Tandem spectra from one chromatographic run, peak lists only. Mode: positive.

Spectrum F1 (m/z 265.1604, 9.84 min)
Peak m/z  Int.
-------------------
97.9722   0.136
118.9192  0.453
120.0462  0.115
133.0629  0.139
135.0329  0.106
136.9297  1.000
153.0779  0.115
154.9413  0.208
191.0864  0.106
192.0925  0.350
192.9568  0.239
202.0781  0.242
210.9679  0.151
220.0891  0.160

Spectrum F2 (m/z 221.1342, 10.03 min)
Peak m/z  Int.
-------------------
95.0855   0.162
101.9483  0.112
111.0407  0.151
115.0538  0.122
128.0642  0.115
132.9527  0.112
134.9550  0.151
143.9817  0.115
189.0698  0.122
190.0780  0.245
191.0846  1.000
192.0941  0.227
192.1123  0.158
201.1353  0.130

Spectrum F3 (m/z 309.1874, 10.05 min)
Peak m/z  Int.
-------------------
136.9757  0.200
138.9980  0.089
161.0449  0.079
169.1062  0.073
175.0326  0.083
229.2278  0.113
251.0808  0.329
252.0853  0.103
265.0966  0.109
265.1807  0.087
266.1039  0.966
267.1093  0.216
281.1279  1.000
282.1311  0.214

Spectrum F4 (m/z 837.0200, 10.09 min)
Peak m/z  Int.
-------------------
99.0794   0.188
102.0664  0.272
117.0904  0.334
124.0797  0.352
133.0853  1.000
146.0932  0.210
177.1122  0.527
217.1540  0.319
338.2075  0.231
356.2183  0.900
357.2220  0.180
455.2863  0.614
456.2892  0.185
618.3514  0.205

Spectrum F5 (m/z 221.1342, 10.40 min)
Peak m/z  Int.
-------------------
95.0507   0.123
100.0752  0.131
114.0442  0.131
126.9729  0.156
128.0604  0.135
134.9564  0.143
152.0647  0.160
167.0832  0.131
186.9305  0.148
191.0848  1.000
192.0944  0.336
193.0971  0.184
203.0866  0.143
209.0098  0.123

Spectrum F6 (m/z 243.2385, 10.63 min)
Peak m/z  Int.
-------------------
98.0592   0.164
103.0529  0.135
105.0675  0.098
112.0235  0.076
117.0703  0.172
120.0799  0.338
123.1150  0.088
153.0685  0.074
154.0741  0.071
167.0839  0.120
183.0270  0.078
186.2223  1.000
187.2250  0.142
200.2362  0.179

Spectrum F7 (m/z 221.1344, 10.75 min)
Peak m/z  Int.
-------------------
95.9910   0.152
102.9171  0.190
120.0795  0.158
131.0828  0.177
133.0511  0.146
134.9545  0.297
140.0552  0.190
144.0796  0.196
147.0796  0.158
189.0671  0.171
191.0845  1.000
192.0887  0.418
197.0735  0.209
204.0916  0.304

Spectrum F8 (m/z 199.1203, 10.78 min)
Peak m/z  Int.
-------------------
98.0588   1.000
100.0743  0.369
113.0683  0.177
116.0595  0.158
124.1107  0.167
129.0692  0.207
137.0681  0.177
142.0484  0.187
153.0670  0.320
154.0734  0.335
174.0642  0.163
180.1018  0.167
192.0927  0.167
197.1266  0.522

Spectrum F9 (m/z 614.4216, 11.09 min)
Peak m/z  Int.
-------------------
99.0796   0.081
102.0664  0.769
108.0846  0.072
115.0743  0.081
117.0902  0.207
124.0798  0.571
133.0853  1.000
144.0762  0.100
146.0933  0.316
155.0987  0.133
166.0900  0.082
168.1068  0.108
177.1121  0.378
221.1388  0.089

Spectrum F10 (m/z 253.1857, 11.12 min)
Peak m/z  Int.
-------------------
95.0828   0.243
101.9992  0.262
107.0477  0.243
109.0279  0.196
130.9987  0.252
152.0593  0.196
156.1020  0.215
159.0904  0.262
185.0152  0.252
199.9932  0.327
200.2324  1.000
213.0591  0.234
213.0952  0.542
237.1453  0.243

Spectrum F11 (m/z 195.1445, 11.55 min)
Peak m/z  Int.
-------------------
98.0456   0.163
98.0589   1.000
100.0747  0.129
113.0696  0.149
113.9820  0.163
121.0781  0.124
122.0950  0.124
124.1110  0.119
135.0428  0.203
135.0921  0.139
154.0716  0.658
155.0701  0.104
170.0968  0.109
193.1317  0.168

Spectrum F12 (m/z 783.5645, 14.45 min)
Peak m/z  Int.
-------------------
99.0790   0.021
117.0894  0.029
133.0854  0.040
144.0760  0.030
166.0891  0.027
175.0344  0.022
177.1123  0.024
301.1410  0.038
393.2971  1.000
394.3005  0.220
395.3043  0.031
413.2659  0.549
414.2688  0.143
415.2729  0.025

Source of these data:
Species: Photorhabdus or Xenorhabdus
Instrument: impact
Study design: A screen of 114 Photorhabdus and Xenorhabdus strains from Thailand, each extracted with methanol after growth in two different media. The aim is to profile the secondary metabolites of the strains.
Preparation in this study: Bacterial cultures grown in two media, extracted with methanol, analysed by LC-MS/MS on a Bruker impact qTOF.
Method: Bruker impact qTOF LC-MS/MS
Material: bacterial culture extract
Extract: methanol
Dataset: PhotoXeno Thai screen
